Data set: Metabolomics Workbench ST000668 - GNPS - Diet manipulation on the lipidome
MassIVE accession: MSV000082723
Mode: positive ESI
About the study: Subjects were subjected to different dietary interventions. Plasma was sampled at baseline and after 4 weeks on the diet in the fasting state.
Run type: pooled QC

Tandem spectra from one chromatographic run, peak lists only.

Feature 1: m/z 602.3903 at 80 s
strong (>30%): 568.3386 544.3398 520.3396
medium (5-30%): 578.3931 550.3342 502.3289 184.0730
weak (<5%): 602.3892 578.3069 561.2744 547.3566 542.3157 533.2637 526.3272 509.2646 451.1661 258.1114 104.1086

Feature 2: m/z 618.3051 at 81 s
strong (>30%): 618.3063 568.3396 544.3410 520.3406
medium (5-30%): 602.3953 602.3313 578.3929 558.2860 526.3314 502.3294 184.0732
weak (<5%): 578.3018 550.3376 547.3358 542.5971 542.3057 520.3984 502.2608 499.2202 473.2043 451.1638 337.2047

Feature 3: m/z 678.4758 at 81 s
strong (>30%): 678.4782 618.3081 568.3403 544.3406 520.3401
medium (5-30%): 661.4604 618.1832 602.3307 578.3940 558.2913 550.3272 526.3302 502.3208 502.2608 184.0737
weak (<5%): 618.3698 602.3948 542.3132 499.2130 473.2033 337.2076 133.0872

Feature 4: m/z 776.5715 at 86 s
strong (>30%): 776.5707 566.3208
medium (5-30%): 591.3565 558.2933 507.2469
weak (<5%): 774.0897 759.5421 547.3351 542.3245 521.4205 521.3420 508.3416 499.2209 463.2240 383.2531 221.1365 177.1118 133.0852

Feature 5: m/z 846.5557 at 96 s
strong (>30%): 644.4916 518.3188
medium (5-30%): 459.2772
weak (<5%): 846.5546 644.3196 627.4646 556.4402 437.2020 415.2546 177.1111

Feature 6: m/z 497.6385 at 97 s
strong (>30%): 479.3329 184.0728
medium (5-30%): 185.0760 124.9995 104.1075
weak (<5%): 495.7553 478.3271 420.2579 314.2766 313.2728 258.1089 105.1103 86.0968

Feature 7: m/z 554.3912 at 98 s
strong (>30%): 546.3546 496.3393 184.0725
medium (5-30%): 554.3919 534.2941 528.3431 518.3200
weak (<5%): 478.3283 475.2195 459.2461 125.0000 104.1069

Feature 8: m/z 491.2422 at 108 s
strong (>30%): 480.3054 426.3561 339.2882
medium (5-30%): 462.2950 435.1683 229.0015 183.0400
weak (<5%): 419.2560 417.1572 379.1046 367.2817 338.2006 308.2939 265.2536 211.1301 165.0311 147.0189

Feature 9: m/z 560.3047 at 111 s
strong (>30%): 560.3091 544.3347 485.2617
medium (5-30%): 501.2354 339.2883
weak (<5%): 441.2353 146.9809 104.1071

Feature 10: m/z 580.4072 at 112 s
strong (>30%): 560.3079 522.3529
medium (5-30%): 580.4036 544.3342 501.2349 184.0720
weak (<5%): 504.3415 485.2615

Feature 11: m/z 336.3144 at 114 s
strong (>30%): 319.2859 151.0952
medium (5-30%): 301.2871 133.0845 89.0600
weak (<5%): 169.1573

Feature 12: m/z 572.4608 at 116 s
strong (>30%): 570.4561 371.2267
medium (5-30%): 572.4621 184.0715
weak (<5%): 570.3476 554.3555 553.4282 522.3524 511.2729 373.2307 372.2307 327.2005 283.1735 177.1110 133.0852

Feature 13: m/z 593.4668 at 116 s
strong (>30%): 572.4603 572.3689 570.4543
medium (5-30%): 553.4312 373.2313 372.2296 371.2242 184.0719
weak (<5%): 575.4644 571.4520 570.3558 558.4534 557.4548 555.4385 554.3610 522.3489 328.2077 327.1984 283.1768 221.1372 177.1113 133.0845

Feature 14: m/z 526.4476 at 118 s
strong (>30%): 327.2009
medium (5-30%): 509.4026 502.3244 480.3425 443.2524 177.1113 133.0854 89.0602
weak (<5%): 524.7523 509.1839 283.1737 239.1480 221.1366

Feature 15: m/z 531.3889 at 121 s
strong (>30%): 531.3845 482.3561
medium (5-30%): 482.4015 465.3773 283.1740
weak (<5%): 529.6871 473.2645 239.1501 184.0722 177.1103 133.0842 133.0641 119.0845

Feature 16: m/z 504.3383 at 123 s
strong (>30%): 504.3383 438.3773 421.3501 239.1470
medium (5-30%): 445.2706 438.2979 336.3214 266.2808 177.1112 133.0845
weak (<5%): 443.8639 421.3799 420.2828 412.3846 319.3036 319.2843 284.2919 221.1428 195.1210 177.1303 151.0963 104.1080

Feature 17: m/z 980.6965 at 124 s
strong (>30%): 590.3304 532.3369
medium (5-30%): 980.6980 554.2558 553.2535 531.2720
weak (<5%): 590.4559 588.4481 573.4468 555.4366 554.4609 548.3695 548.3080 504.3470 496.3404 473.2624 433.1560 397.2053

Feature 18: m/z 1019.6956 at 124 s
strong (>30%): 1019.7025 590.3308 532.3349
medium (5-30%): 980.6946 553.2538 531.2714 510.3530
weak (<5%): 613.4552 573.4517 554.4620 554.2557 548.3721 548.3077 545.3430 544.3362 534.3449 533.3403 531.3779 496.3320 492.3396 473.2635 184.0709

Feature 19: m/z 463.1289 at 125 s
strong (>30%): 433.1519
medium (5-30%): 377.0885 352.3181 335.2940 335.1753 321.0275 279.1136 271.2044 244.9947 223.0514 215.1435 147.1175
weak (<5%): 410.3739 317.2841 243.1729 241.0618 225.0406 213.1613 175.0159 165.0320 159.0791 147.0190

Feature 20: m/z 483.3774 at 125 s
strong (>30%): 466.3796 433.1505 284.1777 283.1736
medium (5-30%): 377.0896 352.3176 335.2915 335.1770 321.0272 299.0576 279.1115 271.2044 223.0559 178.1161 177.1110 134.0881 133.0844 89.0599
weak (<5%): 410.3731 244.9973 215.1419 104.1075

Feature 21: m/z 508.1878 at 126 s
strong (>30%): 487.3572 483.4036
medium (5-30%): 491.2195 483.3658 466.3813 435.1566 433.1529 379.0964 284.1764 283.1741
weak (<5%): 508.1833 487.1081 485.8217 434.1512 378.0926 377.0902 371.1116 352.3195 335.2902 322.0307 184.0719 104.1069

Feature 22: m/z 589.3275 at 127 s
strong (>30%): 589.3252 576.3287
medium (5-30%): 531.2722 59.0625
weak (<5%): 587.4384 576.4106 411.1764 397.1996 307.1173 263.1266 133.0643 119.0852

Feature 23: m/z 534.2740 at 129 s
strong (>30%): 534.2747 511.3594 433.1540
medium (5-30%): 511.1988 493.3479 489.2168 455.1360 377.0901 321.0288 184.0733
weak (<5%): 510.3559 493.2094 478.2115 475.2701 474.2638 335.1772 328.2918 279.1165 244.9968 185.0763

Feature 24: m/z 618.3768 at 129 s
strong (>30%): 618.3770 534.2729 433.1531 88.1129
medium (5-30%): 534.3389 511.3576 377.0919
weak (<5%): 531.2757 511.1955 510.3552 493.3499 493.2110 489.2174 478.2122 475.2703 474.2650 455.1321 437.1476 335.1763 321.0283 279.1107 244.9959

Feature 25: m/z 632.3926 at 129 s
strong (>30%): 618.4757 618.3766
medium (5-30%): 632.3940 534.2745 511.3564 433.1537 102.1277
weak (<5%): 618.1829 534.3419 531.2720 511.1967 377.0909 321.0295

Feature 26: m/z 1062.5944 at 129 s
strong (>30%): 632.3932 618.3773 532.3372
medium (5-30%): 1062.6047 618.4783 534.2739 433.1538
weak (<5%): 618.1757 554.2576 534.3380 531.3599 511.3621 489.2141 473.2635 377.0886 299.2565

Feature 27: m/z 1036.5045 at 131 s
strong (>30%): 1036.5094 548.2994 531.2740
medium (5-30%): 532.3363 473.2629 397.1996
weak (<5%): 547.2686 532.2781 506.3596 489.2176 411.1786 307.1172 263.1274 133.0638 119.0854

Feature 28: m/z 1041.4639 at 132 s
strong (>30%): 1041.4630 553.2546 531.2730 511.3566 510.3536
medium (5-30%): 1036.5051 548.2991
weak (<5%): 547.2683 532.3350 506.3612 492.3440 411.1807 397.2007

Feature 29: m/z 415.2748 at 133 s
strong (>30%): 399.3064
medium (5-30%): 394.3525 377.3251 331.2134 313.2028 195.1211
weak (<5%): 415.2808 373.2221 355.2108 295.1902

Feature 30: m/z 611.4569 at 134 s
strong (>30%): 553.2546
medium (5-30%): 597.4466 595.4303 594.4807 593.4758 576.4752 575.4659 557.4550 551.4332 531.2732 331.2155 313.2065 279.2314
weak (<5%): 577.4833 561.4854 539.4468 403.3546 315.2545 313.2345 295.2304 280.2341 277.2173

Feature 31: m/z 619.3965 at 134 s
strong (>30%): 553.2543
medium (5-30%): 611.4920 611.4265 597.4481 595.4287 594.4833 593.4767 577.4790 576.4666 575.4639 557.4572 551.4338 531.2695 403.3584 331.2154 313.2038 279.2310 88.1131
weak (<5%): 610.5079 595.2651 539.4357 389.3456

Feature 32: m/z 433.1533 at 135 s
strong (>30%): 433.1507 301.2103
medium (5-30%): 377.0980 377.0824 335.1838 321.0280 279.1189 271.1990 245.0041 223.0523 159.0766 147.1142 119.0887 57.0720
weak (<5%): 165.0322 141.0798 129.1157 83.0520

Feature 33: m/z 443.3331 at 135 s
strong (>30%): 443.3327 433.1521
medium (5-30%): 433.3711 377.0886 335.1768 321.0299 301.2110 223.0504 147.1150
weak (<5%): 381.0874 301.2394 279.1210 277.0020 274.2734 271.2011 244.9958 243.1718 241.0578 163.1085 159.0744 147.0157 136.0848

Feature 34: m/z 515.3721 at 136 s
strong (>30%): 510.3536
medium (5-30%): 508.3741 492.3417 443.3328 184.0725
weak (<5%): 515.3686 491.2212 433.2741 433.1534 377.0861 327.2889 124.9990

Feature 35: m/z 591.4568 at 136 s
strong (>30%): 589.3245 576.3292
medium (5-30%): 591.4571 589.4302 547.3505 531.2728 510.3528
weak (<5%): 577.6855 576.4724 574.4556 547.4266 547.2714 508.3696 492.3393 488.2794 411.1786 397.1983 342.3013 339.2489 307.1199 263.1268 59.0627

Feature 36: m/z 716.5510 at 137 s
strong (>30%): 716.5491 672.5239 628.4972
medium (5-30%): 617.4737 503.3039 459.2779 415.2520 177.1109 133.0856
weak (<5%): 672.4159 656.4162 655.4940 613.3481 612.4652 591.4560 589.3234 552.4348 531.2675 371.2246 327.2000 283.1779 221.1380

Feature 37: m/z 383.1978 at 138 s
strong (>30%): 383.1986 377.2675 355.2810 151.0955
medium (5-30%): 378.3565 378.2681 373.2591 355.2489 355.2147 350.3257 333.2972 331.2156 313.2018 301.2079 149.0221 119.0836
weak (<5%): 292.9821 223.0534 195.1290 147.1149 83.0489 57.0729

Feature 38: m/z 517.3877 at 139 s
strong (>30%): 517.3857 383.3272 383.1941 378.3559 377.2636 355.2799 149.0220
medium (5-30%): 451.3705 434.1823 415.3034 391.3562 391.2804 378.2622 350.3198 333.2941 323.1735 321.2442 313.2048 239.1619 237.1428 209.0800 167.0328

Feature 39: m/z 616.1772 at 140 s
strong (>30%): 616.1718 595.4890 584.4713 577.4795 559.4670 546.3489
medium (5-30%): 612.5119 598.5049 580.4952 557.1541 541.4600 487.2773 435.3461 421.3647 405.3685 391.3538 371.2259 337.2360 279.2312
weak (<5%): 417.3352 403.3572 375.3615

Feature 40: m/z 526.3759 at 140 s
strong (>30%): 526.3761 184.0715
medium (5-30%): 508.3645 372.3452 283.2617 263.2346 186.0764 185.0750
weak (<5%): 509.4089 509.1824 372.3121 355.3205 355.2854 355.1072 343.3069 337.2735 327.1977 245.2244 147.1178 133.0844 124.9985 104.1067

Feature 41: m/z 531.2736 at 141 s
strong (>30%): 531.2712 526.3746 119.0847
medium (5-30%): 508.3632 186.0764 185.0753 184.0721 133.0638
weak (<5%): 526.4384 525.3649 509.1819 472.2906 411.1809 397.1990 372.3434 337.2715 327.1981 307.1190 283.2618 263.2347 263.1247 117.0689

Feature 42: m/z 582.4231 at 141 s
strong (>30%): 531.2725 526.3765 524.3694 184.0719
medium (5-30%): 582.4242 531.3719 506.3613 472.2971
weak (<5%): 525.3763 509.1825 508.3630 433.1485 411.1758 397.2025 372.3485 342.3057 307.1152 283.2605 263.1281 186.0750 185.0754 133.0647

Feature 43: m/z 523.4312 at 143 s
strong (>30%): 482.3583 482.3194 341.3016 331.1445 235.1467 184.0718
medium (5-30%): 523.4300 505.4205 482.4042 465.3953 465.2178 464.3021 436.3438 421.2157 391.2842 283.1729 237.1611 225.0763 223.1464 220.1218 149.0203 125.0009

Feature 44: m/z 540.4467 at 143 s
strong (>30%): 540.4469 524.3701 327.2015
medium (5-30%): 523.4199 506.3585 184.0735 133.0855
weak (<5%): 538.7303 505.4205 447.2872 341.3049 283.1734 258.1105 239.1481 221.1380 177.1112 124.9993 89.0605

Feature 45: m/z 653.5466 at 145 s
strong (>30%): 653.5450 650.4372 545.4039 540.4452 184.0728
medium (5-30%): 595.4945 595.4374 577.4824 560.4782 559.4733 546.3507 524.3655 327.2022 59.0622
weak (<5%): 648.3458 636.2963 578.4883 545.3442 505.4163 435.3551 405.3748 279.2361

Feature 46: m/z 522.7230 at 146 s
strong (>30%): 496.4189 496.3400 283.1742
medium (5-30%): 479.3910 413.2661 184.0725
weak (<5%): 504.3382 478.3282 300.2904 239.1488 195.1225 177.1109 133.0856

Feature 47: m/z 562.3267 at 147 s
strong (>30%): 562.3250
medium (5-30%): 522.3523 503.2500 496.4189 496.3382
weak (<5%): 560.5231 524.3688 504.3461 479.3919 413.2633 283.1740 184.0717 104.1067

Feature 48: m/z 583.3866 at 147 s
strong (>30%): 583.3832 562.3257 525.3736 219.1737
medium (5-30%): 524.3693 503.2521 184.0716
weak (<5%): 522.3517 507.3620 496.4188 496.3387 301.2918 300.2895 203.1423 185.0744 163.1104

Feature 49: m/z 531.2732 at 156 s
strong (>30%): 531.2727 452.3925 239.1475 119.0851
medium (5-30%): 435.3671 411.1784 397.1993 263.1264 133.0639
weak (<5%): 529.5799 472.3073 307.1162 261.1138 243.1006 237.1636 235.1461 195.1203 177.1103 157.0999 135.0794 117.0691 115.0536

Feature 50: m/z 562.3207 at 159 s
strong (>30%): 413.3219 413.2638
medium (5-30%): 562.3236
weak (<5%): 545.2895 503.2523 412.0164 301.1397 119.0841

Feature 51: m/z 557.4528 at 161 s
strong (>30%): 550.3854 391.3418 195.1219 184.0725
medium (5-30%): 533.2781 532.3836 408.3651 391.2861 354.3344 149.0226
weak (<5%): 399.2057 399.1951 398.2005 355.3166 336.3242 319.2974 279.1616 209.0825 177.1099 167.0330 133.0632 124.9997

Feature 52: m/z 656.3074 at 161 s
strong (>30%): 639.3104
medium (5-30%): 583.2484 582.2457
weak (<5%): 638.3077 637.3036 581.2408 550.3853 527.1857 526.1827

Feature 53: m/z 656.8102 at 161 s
strong (>30%): 639.3104 583.2479
medium (5-30%): 640.3149 638.3078 637.3046 582.2440 581.2405 527.1853
weak (<5%): 654.3290 584.2500 526.1802 525.1781 471.1210 470.1180 395.0898 394.0887 393.0852 339.0268 338.0267 337.0233

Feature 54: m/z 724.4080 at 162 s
strong (>30%): 724.4088 695.3580
medium (5-30%): 659.2863 88.1131
weak (<5%): 722.0944 639.3114 637.3039 581.2369

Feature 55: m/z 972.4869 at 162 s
strong (>30%): 654.3315 637.3045
medium (5-30%): 738.4218 724.4106 638.3093 581.2421
weak (<5%): 972.4805 695.3583 655.3343 582.2474

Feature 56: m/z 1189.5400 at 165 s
strong (>30%): 1189.5524 637.3032 581.2410 553.2550
medium (5-30%): 525.1778 393.0855 337.0229
weak (<5%): 659.2835 469.1160

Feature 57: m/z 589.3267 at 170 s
strong (>30%): 589.3253 553.2557
medium (5-30%): 531.2726 59.0626
weak (<5%): 419.1831

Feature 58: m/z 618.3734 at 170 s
strong (>30%): 618.3779 589.3265 553.2559
medium (5-30%): 531.2763 88.1128
weak (<5%): 589.4357 419.1826 337.2357

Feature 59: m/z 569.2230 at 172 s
strong (>30%): 569.2288 478.3896
medium (5-30%): 391.2825 209.0815 149.0219
weak (<5%): 552.4696 552.4587 534.4572 516.4476 498.4364 488.3988 478.3498 478.3190 478.2784 476.8529 443.3499 391.3386 288.2885 279.1574 191.0696 184.0709 167.0344

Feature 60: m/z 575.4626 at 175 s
strong (>30%): 575.4635
medium (5-30%): 557.4560 539.4448 531.2735 433.1531 377.0884
weak (<5%): 521.4316 493.2078 461.3646 447.3428 433.3327 403.3553 397.2012 389.3371 335.1765 321.0256 279.2308 279.1144 277.2152 263.1265 189.1124 119.0848
